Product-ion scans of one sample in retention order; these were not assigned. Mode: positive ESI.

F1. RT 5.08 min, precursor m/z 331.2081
151.0385 1 / 331.2073 100

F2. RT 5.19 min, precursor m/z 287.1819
227.0690 1 / 227.1054 1 / 231.0842 1 / 241.0849 1 / 241.1207 1 / 241.1578 1 / 245.0804 1 / 255.0637 1 / 259.0596 1 / 259.0956 1 / 259.1316 1 / 269.0783 1 / 269.1137 1 / 287.1825 100

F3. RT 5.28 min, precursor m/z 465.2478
464.2904 27 / 465.2478 100 / 465.2898 6

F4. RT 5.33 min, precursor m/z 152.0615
103.0537 1 / 127.0542 1 / 128.0569 1 / 145.0644 2 / 146.0675 1 / 150.0461 1 / 152.0615 100

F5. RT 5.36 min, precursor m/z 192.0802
160.0757 1 / 164.0795 1 / 169.0642 7 / 192.0809 100

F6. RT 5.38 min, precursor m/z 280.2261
248.1997 67 / 280.2244 100

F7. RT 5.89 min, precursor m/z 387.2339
387.2339 100

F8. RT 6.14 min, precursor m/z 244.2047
216.1018 1 / 226.0854 1 / 226.1205 1 / 226.2521 1 / 244.2048 100

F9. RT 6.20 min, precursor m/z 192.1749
108.0020 1 / 156.1381 1 / 192.1740 100

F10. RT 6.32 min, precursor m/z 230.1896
198.1481 2 / 230.1895 100

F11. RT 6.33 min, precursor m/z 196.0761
196.0309 13 / 196.0748 100 / 196.1100 12 / 196.1692 2 / 196.2043 2

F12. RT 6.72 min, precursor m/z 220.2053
196.0298 1 / 220.2050 100

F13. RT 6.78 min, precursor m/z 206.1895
122.0961 1 / 206.1895 100

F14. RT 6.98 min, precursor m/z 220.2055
196.0309 1 / 220.2052 100

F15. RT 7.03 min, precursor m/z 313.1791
145.0649 1 / 157.1006 2 / 159.0800 19 / 185.0955 15 / 197.0958 1 / 211.1118 1 / 239.1786 1 / 249.1606 1 / 252.1492 1 / 267.1735 7 / 281.0788 1 / 313.1762 100

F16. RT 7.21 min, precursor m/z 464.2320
184.0753 8 / 198.0909 6 / 199.0940 1 / 222.1275 2 / 240.1378 10 / 241.1411 3 / 281.1642 2 / 365.1276 3 / 366.1335 4 / 367.1399 2 / 380.1382 12 / 381.1411 5 / 407.1620 7 / 408.1658 5 / 421.1773 4 / 422.1801 3 / 423.2038 2 / 464.2320 100

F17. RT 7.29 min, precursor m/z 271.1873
240.2320 10 / 241.2356 1 / 254.2477 1 / 271.1877 100

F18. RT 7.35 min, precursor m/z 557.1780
80.0253 5 / 116.8869 6 / 137.0957 5 / 149.1116 5 / 150.1604 5 / 151.0391 5 / 162.1721 6 / 166.8475 5 / 186.8515 5 / 221.1136 6 / 246.9725 5 / 279.0926 100 / 296.9138 6 / 351.1432 31 / 377.1212 40 / 423.3417 5 / 525.1762 8 / 530.3447 6

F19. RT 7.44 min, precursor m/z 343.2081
137.0591 1 / 191.1055 1 / 219.1005 1 / 240.2314 25 / 241.2348 1 / 283.0941 1 / 325.1405 1 / 343.2082 100

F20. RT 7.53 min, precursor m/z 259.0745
241.1193 1 / 259.0738 100

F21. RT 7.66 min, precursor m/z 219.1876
219.0793 5 / 219.1006 11 / 219.1359 8 / 219.1865 100

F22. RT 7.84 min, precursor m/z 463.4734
214.2523 100

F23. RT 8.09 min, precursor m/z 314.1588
180.1145 63 / 200.0785 47 / 219.1389 31 / 270.1566 100 / 271.1667 30 / 272.1710 83 / 282.0828 31 / 282.1144 27 / 286.1890 29 / 295.0182 28 / 296.1332 44 / 296.1685 78

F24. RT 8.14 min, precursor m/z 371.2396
109.1007 1 / 371.2374 100

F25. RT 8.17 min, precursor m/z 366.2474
365.0364 8 / 365.1225 17 / 366.0461 100 / 366.1007 40 / 366.1958 13 / 366.2336 25 / 366.2780 15

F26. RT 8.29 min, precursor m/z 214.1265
57.0703 2 / 71.0851 7 / 102.0003 71 / 214.1250 100

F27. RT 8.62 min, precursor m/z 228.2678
227.0845 4 / 227.9993 21 / 228.0795 9 / 228.0966 20 / 228.1406 3 / 228.1749 3 / 228.2354 3 / 228.2681 100

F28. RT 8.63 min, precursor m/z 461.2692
376.1675 17 / 377.1748 100 / 378.1783 36 / 461.2676 67

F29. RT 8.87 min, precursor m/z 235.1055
111.0532 23 / 151.0387 56 / 152.0419 3 / 235.1056 100

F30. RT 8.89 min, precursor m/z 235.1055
111.0533 18 / 151.0387 47 / 152.0419 1 / 235.1056 100

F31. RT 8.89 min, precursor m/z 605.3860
605.3856 100

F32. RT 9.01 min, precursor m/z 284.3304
264.0576 1 / 281.0369 1 / 284.3301 100

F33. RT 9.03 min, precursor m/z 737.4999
737.4997 100 / 737.6128 4

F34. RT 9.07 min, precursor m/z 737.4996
737.4990 100 / 737.6125 3

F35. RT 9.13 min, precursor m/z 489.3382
479.9944 1 / 489.3374 100

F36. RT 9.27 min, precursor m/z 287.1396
171.0796 12 / 203.1067 10 / 213.1265 50 / 227.1424 68 / 245.1534 8 / 245.1891 30 / 263.9989 13 / 269.1891 100 / 269.3022 8 / 287.1414 34

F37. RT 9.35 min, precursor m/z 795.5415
795.5412 100

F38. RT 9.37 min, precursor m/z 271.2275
83.0852 42 / 95.0851 52 / 97.1007 62 / 109.1008 86 / 111.1163 45 / 133.1010 44 / 161.1316 39 / 211.1474 49 / 217.1941 77 / 225.1626 59 / 229.1205 44 / 235.2045 51 / 243.0981 41 / 243.1371 45 / 243.1739 76 / 253.1213 45 / 253.1582 100 / 253.1939 69

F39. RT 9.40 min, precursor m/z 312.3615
312.3618 100

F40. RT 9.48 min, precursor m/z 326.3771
159.0798 1 / 233.0355 1 / 326.3772 100

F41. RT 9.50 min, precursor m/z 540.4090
56.0827 28 / 115.0747 36 / 182.2028 31 / 193.8539 32 / 211.8892 34 / 229.1401 79 / 250.1590 41 / 252.2950 33 / 313.9981 32 / 326.1624 33 / 434.3428 36 / 446.8834 32 / 458.3419 77 / 527.9953 100 / 528.9932 60

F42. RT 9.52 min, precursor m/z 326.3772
325.0940 1 / 326.0116 3 / 326.1088 14 / 326.2841 4 / 326.3770 100

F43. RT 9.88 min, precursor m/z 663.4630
663.4633 100

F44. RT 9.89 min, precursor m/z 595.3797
595.3792 100

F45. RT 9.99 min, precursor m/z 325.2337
81.0694 1 / 95.0851 2 / 109.1008 1 / 121.1007 1 / 123.1164 1 / 135.1163 1 / 141.1268 1 / 149.1308 1 / 247.2046 1 / 275.2001 1 / 293.2110 1 / 307.1970 1 / 325.2345 100

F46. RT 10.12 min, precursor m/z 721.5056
521.2660 1 / 721.5041 100

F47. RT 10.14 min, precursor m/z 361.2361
95.0850 10 / 107.0849 18 / 109.1008 11 / 121.1006 9 / 125.0951 10 / 149.0951 10 / 193.1214 9 / 217.1215 9 / 231.1369 24 / 235.1320 73 / 259.1681 23 / 271.1683 90 / 287.2003 31 / 311.1994 40 / 329.2099 58 / 343.2256 16 / 343.2627 17 / 361.2331 100

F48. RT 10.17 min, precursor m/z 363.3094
362.0128 18 / 362.1013 34 / 363.0151 33 / 363.1149 100 / 363.2093 11 / 363.2476 40 / 363.2853 35 / 363.3718 49

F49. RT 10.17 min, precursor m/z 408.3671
66.0304 6 / 70.0860 6 / 89.0535 8 / 89.0595 16 / 133.0856 16 / 162.2098 7 / 186.0480 6 / 195.1224 9 / 216.7843 6 / 288.3202 6 / 305.0940 6 / 352.2236 6 / 365.1993 7 / 402.9050 6 / 408.3622 100

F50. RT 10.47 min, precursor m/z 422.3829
100.9850 44 / 104.8613 38 / 115.1314 37 / 118.8851 54 / 133.0848 52 / 158.1057 40 / 219.1762 42 / 244.7775 41 / 252.9028 42 / 256.2456 47 / 265.0342 41 / 268.7213 47 / 345.7340 47 / 378.7618 43 / 404.2567 69 / 407.9955 97 / 408.9989 100

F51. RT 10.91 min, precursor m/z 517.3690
516.3943 11 / 517.3693 100

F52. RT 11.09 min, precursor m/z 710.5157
137.8957 4 / 440.2050 9 / 447.4371 4 / 495.2645 20 / 496.2665 59 / 497.2702 69 / 551.3260 10 / 552.3307 57 / 553.3326 100 / 608.3921 10 / 609.3954 36 / 665.4528 6

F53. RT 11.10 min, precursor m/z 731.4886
69.0442 100 / 99.8794 4 / 111.1159 4 / 123.1156 6 / 137.1318 5 / 227.1246 6 / 298.0143 5 / 321.1655 11 / 437.4173 5 / 450.6773 4 / 460.8132 4 / 472.3317 4 / 495.2534 8 / 539.9570 7 / 566.3308 5 / 582.2405 4 / 607.3810 5 / 630.2296 4

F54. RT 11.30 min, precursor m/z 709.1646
61.8998 3 / 80.0498 3 / 81.9832 3 / 97.8967 3 / 99.9209 3 / 215.1593 3 / 217.7751 3 / 221.8663 3 / 337.8713 3 / 496.2672 8 / 526.3113 3 / 552.3295 8 / 577.6223 3 / 608.3896 3 / 660.5020 4 / 709.1652 100

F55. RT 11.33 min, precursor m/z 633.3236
62.9305 2 / 65.0158 1 / 118.0758 2 / 129.0137 2 / 135.9506 2 / 148.0272 1 / 208.2419 1 / 321.2389 2 / 335.2193 3 / 365.3983 1 / 399.8528 1 / 461.3207 3 / 513.3746 5 / 556.6711 1 / 598.7173 1 / 633.3166 100

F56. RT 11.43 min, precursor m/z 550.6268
89.0592 1 / 133.0852 1 / 550.6270 100

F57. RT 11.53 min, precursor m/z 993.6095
129.0549 2 / 147.0650 4 / 151.1024 2 / 201.1128 5 / 313.2365 12 / 401.2182 2 / 401.6744 2 / 473.4054 2 / 481.2756 20 / 482.2784 5 / 492.1324 2 / 535.3221 17 / 536.3243 5 / 681.3737 9 / 682.3770 4 / 735.4162 4 / 881.4687 2 / 993.6078 100

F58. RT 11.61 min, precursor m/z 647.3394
527.3890 3 / 528.3918 1 / 567.3817 1 / 647.3382 100

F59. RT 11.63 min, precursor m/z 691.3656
167.8355 1 / 407.2056 1 / 417.4030 1 / 571.4160 3 / 691.3646 100

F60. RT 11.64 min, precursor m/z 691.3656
51.0385 1 / 52.0220 1 / 61.9067 1 / 99.9102 1 / 120.9455 1 / 129.0762 1 / 135.0956 1 / 172.1015 1 / 306.6683 1 / 321.9995 1 / 336.3814 1 / 407.2011 2 / 480.9196 1 / 519.3633 1 / 571.4198 3 / 691.3641 100

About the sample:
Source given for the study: environmental samples
Instrument: LTQ Orbitrap Elite
Latitude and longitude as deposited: 32.58 N, 117.13 W
Material: aerosol
Setting: coastal air
Site: Imperial Beach
Method: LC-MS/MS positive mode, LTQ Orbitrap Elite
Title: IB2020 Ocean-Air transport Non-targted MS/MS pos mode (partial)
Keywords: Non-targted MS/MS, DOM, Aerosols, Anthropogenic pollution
